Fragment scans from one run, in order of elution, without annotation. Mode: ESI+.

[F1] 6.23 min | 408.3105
319.2417 4, 337.2525 26, 355.2628 100, 373.2733 58, 408.3109 15

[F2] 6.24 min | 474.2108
351.1275 6, 387.1508 15, 405.1613 100, 410.1654 7, 423.1720 25, 428.1774 55, 446.1870 6

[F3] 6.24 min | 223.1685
81.0705 38, 93.0704 28, 95.0861 61, 107.0857 32, 109.1013 37, 121.1012 32, 123.1169 23, 147.1168 26, 149.0963 26, 163.1477 53, 167.1065 32, 187.1481 56, 205.1585 70, 223.1688 100

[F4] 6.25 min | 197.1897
81.0706 54, 83.0860 30, 95.0859 75, 97.1016 24, 105.0338 100, 109.1014 51, 119.0489 35, 123.1172 25, 137.1324 10, 141.1274 34, 161.1320 8, 179.1433 9, 179.1799 10, 197.1897 52

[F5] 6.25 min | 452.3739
98.9845 5, 311.2577 5, 381.3151 21, 399.3256 100, 417.3361 69, 429.1389 5, 435.3466 19, 447.1522 7, 452.3723 7

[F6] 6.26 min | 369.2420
121.0650 100, 135.0804 9, 135.1168 25, 147.0804 10, 161.0959 7, 173.0961 11, 189.1637 13, 235.1694 5, 269.1897 31, 323.2365 11, 333.2207 9, 351.2315 14, 369.2418 28

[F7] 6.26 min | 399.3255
81.0705 8, 95.0857 6, 109.1015 10, 121.1013 5, 123.1171 6, 127.1119 6, 145.0605 7, 159.1168 5, 231.1742 7, 255.2111 8, 358.1508 11, 363.3052 10, 381.3155 53, 399.3273 100

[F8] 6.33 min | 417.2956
106.0502 49, 116.0347 4, 145.0607 77, 163.0711 12, 187.0712 7, 199.1690 9, 237.2210 21, 266.2474 11, 284.2578 20, 312.2529 100, 381.2740 21, 399.2843 93

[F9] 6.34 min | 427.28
97.1004 4, 171.0803 10, 273.1845 5, 363.2674 8, 373.2517 5, 381.2780 9, 391.2616 9, 409.2732 100, 427.2838 35

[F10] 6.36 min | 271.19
81.0704 32, 95.0859 100, 109.1014 33, 151.1481 49

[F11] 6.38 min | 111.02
87.0045 5, 88.0047 100, 97.0099 77, 106.0151 7

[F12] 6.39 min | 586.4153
89.0602 8, 133.0859 8, 199.1691 100, 569.3889 10, 586.4158 12

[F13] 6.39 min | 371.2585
121.0650 100, 135.0804 8, 147.0804 15, 161.0959 9, 173.0960 6, 201.1636 8, 219.1742 11, 237.1847 6, 249.1844 6, 325.2521 7, 335.2365 22, 353.2470 23

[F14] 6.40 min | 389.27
145.1010 6, 147.1166 11, 199.1687 7, 307.2402 5, 317.2243 5, 325.2521 62, 335.2362 25, 353.2469 51, 371.2574 100, 372.2296 5, 389.2665 49

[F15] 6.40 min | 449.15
98.9847 7, 183.1742 11, 383.0967 21, 385.1122 9, 403.1234 64, 408.1273 20, 421.1337 95, 426.1391 100, 431.3276 6, 444.1502 37

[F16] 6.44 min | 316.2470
76.0399 100, 83.0861 6, 97.1016 5, 109.1013 7, 121.1016 11, 123.1168 5, 135.1169 11, 205.1951 16, 223.2051 14, 298.2372 84, 316.2474 21

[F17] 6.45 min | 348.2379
81.0704 31, 95.0859 92, 109.1014 29, 151.1480 100, 169.1585 5, 211.1691 58, 271.1900 69

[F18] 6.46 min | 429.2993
95.0858 4, 155.0853 5, 173.0960 7, 209.1323 4, 267.1741 5, 353.2469 21, 365.2841 5, 375.2670 4, 393.2779 20, 411.2883 100, 429.2980 72

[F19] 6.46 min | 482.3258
89.0601 10, 110.0604 12, 133.0859 8, 145.1011 17, 149.1322 8, 199.1687 29, 200.1724 24, 215.1790 7, 309.2568 100, 337.2514 32, 355.2625 71, 373.2730 48, 384.3336 6, 482.3257 98

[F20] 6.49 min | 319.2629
95.0860 15, 121.1011 12, 135.1167 22, 147.1165 12, 149.1322 10, 159.1165 9, 161.1324 16, 175.1479 19, 187.1485 10, 257.2261 27, 283.2415 100, 301.2170 10, 301.2517 69, 319.2631 24

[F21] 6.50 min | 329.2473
81.0703 8, 95.0858 12, 107.0856 9, 109.1014 12, 121.1012 11, 135.1166 8, 145.1005 8, 149.1321 8, 187.1476 15, 229.1938 8, 245.1531 12, 293.2246 9, 311.2364 19, 329.2466 100

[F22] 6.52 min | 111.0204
87.0046 5, 88.0047 100, 97.0099 81, 106.0151 7

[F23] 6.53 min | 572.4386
85.1017 16, 87.0445 13, 89.0602 100, 131.0702 7, 133.0859 87, 141.1637 6, 177.1118 42, 221.1373 10, 273.2412 5, 283.1747 7, 327.2020 6, 415.2533 29, 555.4095 43, 572.4368 40

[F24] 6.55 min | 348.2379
81.0704 15, 95.0860 60, 109.1015 20, 151.1481 100, 211.1691 32, 271.1901 65

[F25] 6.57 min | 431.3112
106.0502 45, 145.0607 66, 163.0712 13, 187.0711 6, 233.2264 5, 251.2366 6, 280.2630 19, 298.2736 35, 326.2685 97, 395.2903 23, 413.3006 100, 431.3153 8

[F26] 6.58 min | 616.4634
85.1017 18, 87.0445 7, 89.0602 100, 117.0912 6, 131.0703 5, 133.0859 87, 141.1636 8, 177.1120 38, 221.1382 10, 273.2422 8, 283.1748 5, 459.2793 24, 599.4359 42, 616.4625 63

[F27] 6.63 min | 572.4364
85.1017 20, 87.0445 5, 89.0602 100, 117.0912 7, 133.0859 86, 141.1637 8, 177.1120 37, 221.1380 11, 229.2160 11, 273.2419 12, 327.2006 5, 415.2531 28, 555.4095 64, 572.4362 61

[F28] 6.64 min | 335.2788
85.1017 11, 89.0602 62, 107.0706 7, 133.0859 43, 151.0964 8, 177.1120 10, 195.1226 100, 335.2786 12

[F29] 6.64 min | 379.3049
85.1017 16, 89.0602 100, 133.0860 93, 151.0965 8, 177.1121 17, 195.1226 7, 239.1487 95, 379.3045 18

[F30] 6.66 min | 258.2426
212.2368 3, 230.2476 49, 240.2319 19, 258.2425 100

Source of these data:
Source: Homo sapiens
Instrument: Q Exactive
Method: Q Exactive
Material: feces
Title: AMG SeedGrant
